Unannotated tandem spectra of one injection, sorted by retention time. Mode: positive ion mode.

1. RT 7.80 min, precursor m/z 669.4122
-----
128.9510 82;
158.9637 60;
200.9530 299;
216.9226 79;
603.3697 420;
603.8719 278;
604.3699 92;
666.4385 64;
667.4219 98;
669.4128 1000
-----

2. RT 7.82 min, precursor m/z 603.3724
-----
200.9543 6;
307.2648 9;
603.3718 1000
-----

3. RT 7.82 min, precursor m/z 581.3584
-----
133.0849 9;
307.2635 19;
581.3586 1000
-----

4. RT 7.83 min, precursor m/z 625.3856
-----
393.9702 35;
455.9888 20;
475.9945 24;
477.9884 43;
540.0065 121;
541.0093 27;
558.0167 35;
622.0294 1000;
623.0315 253;
625.3855 112
-----

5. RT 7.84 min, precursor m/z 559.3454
-----
307.2640 21;
308.2643 5;
559.3450 1000
-----

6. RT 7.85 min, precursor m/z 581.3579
-----
128.9521 8;
307.2613 12;
308.2683 6;
515.3147 11;
581.3578 1000
-----

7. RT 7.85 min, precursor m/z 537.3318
-----
200.9525 8;
307.2615 19;
308.2683 5;
537.3321 1000
-----

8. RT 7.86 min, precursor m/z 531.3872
-----
109.1027 12;
123.1165 14;
200.9508 41;
307.2643 37;
308.2722 12;
531.3879 1000
-----

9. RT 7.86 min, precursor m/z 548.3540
-----
89.0602 54;
95.0868 38;
158.9676 37;
177.1132 47;
307.2643 192;
481.2639 38;
515.3179 1000;
515.8191 391;
516.3186 169;
545.4026 91
-----

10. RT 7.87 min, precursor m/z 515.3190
-----
89.0612 5;
95.0860 8;
307.2613 16;
515.3190 1000
-----

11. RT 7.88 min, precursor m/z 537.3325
-----
89.0600 5;
200.9505 10;
307.2624 10;
537.3317 1000
-----

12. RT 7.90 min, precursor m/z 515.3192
-----
128.9551 13;
307.2638 24;
512.5007 14;
515.3197 1000
-----

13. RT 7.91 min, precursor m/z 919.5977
-----
919.5962 1000
-----

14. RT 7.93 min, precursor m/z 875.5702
-----
875.5703 1000
-----

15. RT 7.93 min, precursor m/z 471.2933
-----
64.9805 53;
200.9533 96;
471.2915 1000
-----

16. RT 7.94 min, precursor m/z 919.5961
-----
128.9554 7;
200.9544 9;
226.9507 17;
304.2620 6;
307.2613 9;
446.9037 9;
644.0064 15;
787.5140 8;
917.5678 7;
919.5965 1000
-----

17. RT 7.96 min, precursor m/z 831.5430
-----
831.5433 1000
-----

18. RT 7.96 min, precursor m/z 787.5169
-----
787.5176 1000
-----

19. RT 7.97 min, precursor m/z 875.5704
-----
200.9509 16;
216.9179 14;
226.9512 44;
336.9270 16;
404.9273 12;
743.4911 59;
744.4834 19;
787.5111 12;
873.5607 17;
875.5694 1000
-----

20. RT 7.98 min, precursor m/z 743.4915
-----
743.4910 1000
-----

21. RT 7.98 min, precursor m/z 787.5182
-----
787.5174 1000
-----

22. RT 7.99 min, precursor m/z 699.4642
-----
699.4654 1000
-----

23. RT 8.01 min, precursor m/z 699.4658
-----
699.4658 1000
-----

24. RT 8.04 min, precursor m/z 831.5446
-----
226.9514 6;
831.5442 1000
-----

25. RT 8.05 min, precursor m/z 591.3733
-----
109.1005 26;
200.9577 26;
226.9549 33;
237.1829 22;
284.2703 32;
307.2642 249;
308.2626 36;
533.1266 25;
589.4355 26;
591.3708 1000
-----

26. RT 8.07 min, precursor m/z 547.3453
-----
133.0831 6;
216.9256 8;
283.2641 54;
284.2664 11;
307.2616 23;
545.4043 8;
547.3450 1000
-----

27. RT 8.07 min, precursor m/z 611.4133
-----
64.9805 18;
128.9563 25;
200.9525 250;
226.9517 23;
547.3426 53;
547.8416 46;
609.3492 86;
611.4144 1000
-----

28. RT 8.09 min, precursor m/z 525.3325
-----
283.2641 38;
284.2666 10;
523.3612 740;
525.3317 1000
-----

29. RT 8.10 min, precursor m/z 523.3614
-----
200.9491 23;
283.2637 86;
284.2659 31;
523.3610 1000
-----

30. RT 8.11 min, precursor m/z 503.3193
-----
283.2635 40;
284.2675 9;
501.3875 5;
503.3185 1000
-----

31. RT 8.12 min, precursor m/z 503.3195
-----
158.9648 6;
283.2637 50;
284.2620 13;
501.3584 7;
503.3190 1000
-----

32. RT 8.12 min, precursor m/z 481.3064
-----
216.9244 6;
283.2628 50;
284.2657 23;
479.3313 92;
481.3066 1000
-----

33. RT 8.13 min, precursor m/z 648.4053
-----
158.9668 19;
174.9518 34;
200.9530 21;
307.2641 82;
309.2837 23;
508.2746 24;
627.0482 22;
648.4066 1000
-----

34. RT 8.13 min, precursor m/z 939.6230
-----
226.9534 5;
283.2637 6;
284.2681 7;
939.6224 1000
-----

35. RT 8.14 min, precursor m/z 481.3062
-----
90.9771 28;
158.9654 54;
283.2627 36;
284.2650 30;
479.3289 40;
481.3052 1000
-----

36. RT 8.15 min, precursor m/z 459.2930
-----
283.2600 90;
457.3561 81;
459.2932 1000
-----

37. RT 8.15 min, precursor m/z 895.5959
-----
226.9506 7;
895.5974 1000
-----

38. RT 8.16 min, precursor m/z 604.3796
-----
64.9803 7;
200.9525 21;
264.9263 6;
307.2639 9;
309.2782 10;
601.3855 5;
604.3801 1000
-----

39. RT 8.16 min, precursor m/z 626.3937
-----
216.9253 35;
226.9500 38;
414.9810 29;
541.0119 109;
542.0103 31;
559.0287 37;
560.3486 54;
623.0321 1000;
624.0328 241;
626.3961 158
-----

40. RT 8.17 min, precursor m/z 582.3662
-----
128.9533 7;
309.2789 24;
582.3658 1000
-----

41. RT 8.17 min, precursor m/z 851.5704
-----
851.5696 1000
-----

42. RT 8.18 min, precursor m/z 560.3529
-----
309.2796 33;
310.2830 6;
560.3524 1000
-----

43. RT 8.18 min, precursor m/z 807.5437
-----
807.5434 1000
-----

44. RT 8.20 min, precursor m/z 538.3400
-----
200.9525 13;
309.2776 35;
310.2817 10;
538.3395 1000
-----

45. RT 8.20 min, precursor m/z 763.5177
-----
763.5175 1000
-----

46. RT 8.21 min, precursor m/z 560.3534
-----
128.9504 14;
158.9653 12;
309.2745 22;
310.2935 12;
516.3311 11;
560.3528 1000
-----

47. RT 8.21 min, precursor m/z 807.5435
-----
158.9657 16;
200.9546 14;
216.9171 11;
226.9484 18;
336.9296 11;
774.4938 6;
774.9773 7;
804.0222 7;
805.5276 10;
807.5446 1000
-----

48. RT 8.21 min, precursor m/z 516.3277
-----
309.2789 26;
310.2820 9;
516.3262 1000
-----

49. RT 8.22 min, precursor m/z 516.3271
-----
309.2784 28;
516.3262 1000
-----

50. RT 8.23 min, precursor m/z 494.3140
-----
89.0603 9;
158.9668 6;
309.2780 52;
310.2813 6;
494.3139 1000
-----

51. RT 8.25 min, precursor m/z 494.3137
-----
158.9641 23;
226.9534 9;
309.2777 19;
310.2853 10;
494.3128 1000
-----

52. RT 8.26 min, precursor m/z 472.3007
-----
200.9523 38;
309.2783 41;
472.3009 1000
-----

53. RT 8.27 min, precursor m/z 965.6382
-----
216.9263 17;
226.9501 97;
352.9092 23;
362.9237 16;
420.9048 15;
556.8786 18;
624.8698 17;
833.5461 32;
963.6153 24;
965.6411 1000
-----

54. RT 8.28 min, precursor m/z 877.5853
-----
877.5851 1000
-----

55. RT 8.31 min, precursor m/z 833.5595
-----
833.5592 1000
-----

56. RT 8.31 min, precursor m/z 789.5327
-----
789.5332 1000
-----

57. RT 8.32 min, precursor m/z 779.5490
-----
157.0824 7;
226.9505 9;
307.2637 7;
309.2784 120;
310.2830 12;
767.5668 7;
775.5100 8;
776.5262 20;
778.0128 7;
779.5491 1000
-----

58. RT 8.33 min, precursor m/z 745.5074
-----
745.5074 1000
-----

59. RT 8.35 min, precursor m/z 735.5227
-----
200.9530 7;
226.9517 9;
309.2793 29;
401.3038 7;
732.4958 11;
735.5232 1000
-----

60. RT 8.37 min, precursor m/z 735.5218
-----
158.9636 44;
200.9524 97;
226.9516 106;
307.2656 60;
309.2786 50;
326.8996 37;
732.4881 39;
733.4505 48;
733.5269 33;
735.5240 1000
-----

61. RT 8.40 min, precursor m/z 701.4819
-----
158.9622 25;
174.9539 22;
200.9502 18;
226.9524 138;
307.2591 26;
362.9263 58;
698.4415 17;
699.4500 50;
699.9491 42;
701.4803 1000
-----

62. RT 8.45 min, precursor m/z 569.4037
-----
128.9541 45;
158.9637 116;
200.9517 31;
226.9496 112;
284.2949 27;
567.3665 97;
567.8583 47;
569.4019 1000
-----

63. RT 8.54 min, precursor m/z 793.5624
-----
90.9763 40;
158.9660 60;
200.9520 38;
216.9215 18;
226.9519 55;
394.8911 24;
437.1914 21;
790.5279 36;
791.5139 26;
793.5649 1000
-----

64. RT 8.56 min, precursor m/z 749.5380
-----
158.9648 10;
200.9520 34;
216.9231 33;
226.9500 48;
342.8796 11;
749.5392 1000
-----

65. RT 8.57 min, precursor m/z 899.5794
-----
158.9631 231;
174.9520 68;
200.9494 80;
216.9212 89;
226.9518 398;
307.2653 85;
352.9129 209;
420.9064 95;
488.8832 58;
899.5852 1000
-----

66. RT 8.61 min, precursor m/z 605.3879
-----
90.9769 14;
158.9643 21;
200.9517 129;
216.9227 19;
226.9462 16;
336.9291 28;
602.7039 13;
605.3862 1000
-----

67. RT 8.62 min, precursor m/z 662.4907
-----
64.9789 81;
200.9516 223;
226.9500 154;
428.8345 87;
627.3979 112;
659.4567 97;
662.4924 1000
-----

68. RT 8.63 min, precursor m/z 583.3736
-----
90.9774 12;
158.9651 11;
200.9514 15;
310.8274 11;
311.2948 27;
581.2933 12;
583.3748 1000
-----

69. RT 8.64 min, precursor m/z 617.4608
-----
331.9505 80;
393.9681 121;
455.9885 113;
475.9908 130;
477.9876 210;
540.0061 653;
558.0158 243;
583.3782 87;
583.8784 133;
617.4615 1000
-----

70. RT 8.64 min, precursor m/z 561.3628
-----
158.9611 9;
184.8880 7;
218.9193 10;
226.9527 11;
311.2947 22;
312.2952 12;
559.1390 16;
559.5150 20;
561.3602 1000
-----

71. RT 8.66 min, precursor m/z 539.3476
-----
158.9622 7;
200.9530 66;
226.9548 6;
256.2629 12;
284.2941 12;
311.2960 33;
312.2957 21;
336.9279 8;
539.3472 1000
-----

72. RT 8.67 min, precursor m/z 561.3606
-----
158.9651 43;
226.9497 96;
311.3001 58;
559.1357 157;
559.4197 53;
559.5149 45;
561.3633 1000
-----

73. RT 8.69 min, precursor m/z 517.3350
-----
252.8780 8;
311.2937 15;
312.3022 11;
517.3336 1000
-----

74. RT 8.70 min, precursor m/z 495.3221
-----
90.9767 30;
158.9645 37;
184.8880 32;
226.9507 36;
310.8430 17;
311.2884 18;
495.3223 1000
-----

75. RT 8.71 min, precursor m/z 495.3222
-----
90.9770 69;
158.9642 119;
184.8887 28;
226.9495 53;
242.8456 23;
346.7832 20;
493.2349 19;
495.3216 1000
-----

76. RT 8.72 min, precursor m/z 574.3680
-----
184.8900 14;
200.9549 12;
337.3087 18;
574.3674 1000
-----

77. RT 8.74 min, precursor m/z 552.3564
-----
158.9647 23;
218.9188 11;
226.9530 12;
337.3101 22;
550.6284 75;
552.3542 1000
-----

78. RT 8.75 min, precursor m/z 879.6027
-----
200.9530 9;
226.9504 9;
877.5843 9;
879.6015 1000
-----

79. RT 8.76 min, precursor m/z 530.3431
-----
119.0829 8;
158.9663 14;
190.9239 10;
200.9523 42;
216.9227 9;
226.9513 9;
309.0459 9;
337.3135 17;
338.3080 9;
530.3421 1000
-----

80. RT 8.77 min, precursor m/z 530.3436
-----
90.9781 33;
158.9649 24;
200.9511 124;
283.2678 19;
530.3421 1000
-----

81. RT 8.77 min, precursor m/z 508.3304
-----
184.8915 25;
508.3291 1000
-----

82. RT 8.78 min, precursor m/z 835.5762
-----
158.9642 9;
226.9514 24;
362.9237 10;
430.9111 7;
833.5631 40;
835.5751 1000
-----

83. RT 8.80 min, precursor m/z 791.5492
-----
226.9526 7;
789.5330 79;
791.5491 1000
-----

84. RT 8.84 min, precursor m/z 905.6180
-----
158.9651 33;
200.9548 25;
216.9209 15;
226.9513 73;
336.9284 15;
362.9312 18;
430.8375 11;
430.9141 24;
498.8997 15;
905.6169 1000
-----

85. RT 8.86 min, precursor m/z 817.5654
-----
200.9532 5;
226.9505 7;
815.5512 8;
817.5641 1000
-----

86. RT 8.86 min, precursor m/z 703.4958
-----
90.9774 71;
158.9629 106;
200.9543 42;
226.9506 456;
291.0248 41;
294.8623 35;
362.9279 33;
680.7556 39;
701.4977 74;
703.4983 1000
-----

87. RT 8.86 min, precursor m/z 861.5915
-----
158.9638 53;
200.9508 45;
216.9227 27;
226.9508 88;
336.9321 28;
388.8563 21;
797.0213 23;
837.8578 32;
838.1792 23;
861.5887 1000
-----

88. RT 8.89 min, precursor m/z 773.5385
-----
158.9633 7;
200.9518 7;
226.9519 34;
430.9135 7;
771.5188 7;
773.5390 1000
-----

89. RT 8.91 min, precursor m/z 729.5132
-----
158.9629 8;
190.9241 5;
226.9512 12;
252.8784 7;
320.8656 7;
664.4261 7;
685.4452 5;
710.4479 5;
729.5117 1000
-----

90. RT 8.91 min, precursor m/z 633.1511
-----
158.9642 157;
200.9536 73;
226.8757 43;
226.9520 361;
283.2575 54;
294.8641 58;
362.8440 62;
631.4712 64;
633.1530 1000
-----

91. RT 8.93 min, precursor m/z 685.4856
-----
158.9644 18;
200.9518 20;
206.8893 11;
216.9211 22;
226.9534 27;
620.9252 12;
683.9249 16;
685.4859 1000
-----

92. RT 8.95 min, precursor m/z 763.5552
-----
158.9661 17;
200.9517 10;
216.9204 19;
218.9207 13;
226.9515 43;
352.8981 17;
362.9254 10;
730.4797 9;
730.9850 9;
763.5546 1000
-----

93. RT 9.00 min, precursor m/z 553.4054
-----
158.9644 124;
184.8864 75;
216.9267 212;
226.9513 119;
280.8940 96;
550.6251 1000;
551.6323 464
-----

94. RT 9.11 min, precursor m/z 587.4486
-----
128.9519 45;
158.9646 51;
184.8884 88;
190.9203 55;
200.9534 74;
248.8810 74;
558.0145 44;
587.4470 1000
-----

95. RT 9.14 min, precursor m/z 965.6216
-----
158.9643 157;
200.9515 116;
226.9524 297;
352.9012 60;
420.8953 104;
488.8908 86;
556.8759 62;
899.5765 63;
900.0826 88;
965.6191 1000
-----

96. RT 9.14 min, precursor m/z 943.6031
-----
90.9762 29;
158.9645 37;
200.9517 109;
226.9529 151;
336.9247 47;
404.9179 42;
794.4785 45;
877.5707 29;
878.0533 35;
943.6041 1000
-----

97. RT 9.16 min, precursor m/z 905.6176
-----
90.9758 17;
158.9638 32;
200.9527 28;
216.9218 26;
226.9494 78;
294.9410 16;
362.9259 20;
430.9127 23;
901.5854 21;
905.6182 1000
-----

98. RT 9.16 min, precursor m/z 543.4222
-----
158.9634 104;
184.8885 156;
200.9522 1000;
201.9561 80;
216.9203 86;
226.8775 145;
226.9511 80;
294.8645 93;
311.2923 76;
543.4253 654
-----

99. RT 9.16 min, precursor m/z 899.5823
-----
158.9638 127;
200.9533 60;
216.9211 58;
226.9520 220;
352.9046 55;
420.8915 41;
556.8741 43;
750.4506 68;
750.9531 56;
899.5801 1000
-----

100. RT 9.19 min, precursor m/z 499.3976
-----
80.9544 8;
90.9764 32;
158.9639 100;
184.8876 26;
226.8781 8;
226.9516 65;
252.8757 20;
499.3964 1000
-----

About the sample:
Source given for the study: Marine Sediment
Mass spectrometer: impact
Extract: 50% methanol
Material: marine reef sediment
Method: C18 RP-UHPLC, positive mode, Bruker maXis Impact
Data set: SEED Sediment Samples Dec 2018
Keywords: Marine Sediment, Reef, Soil
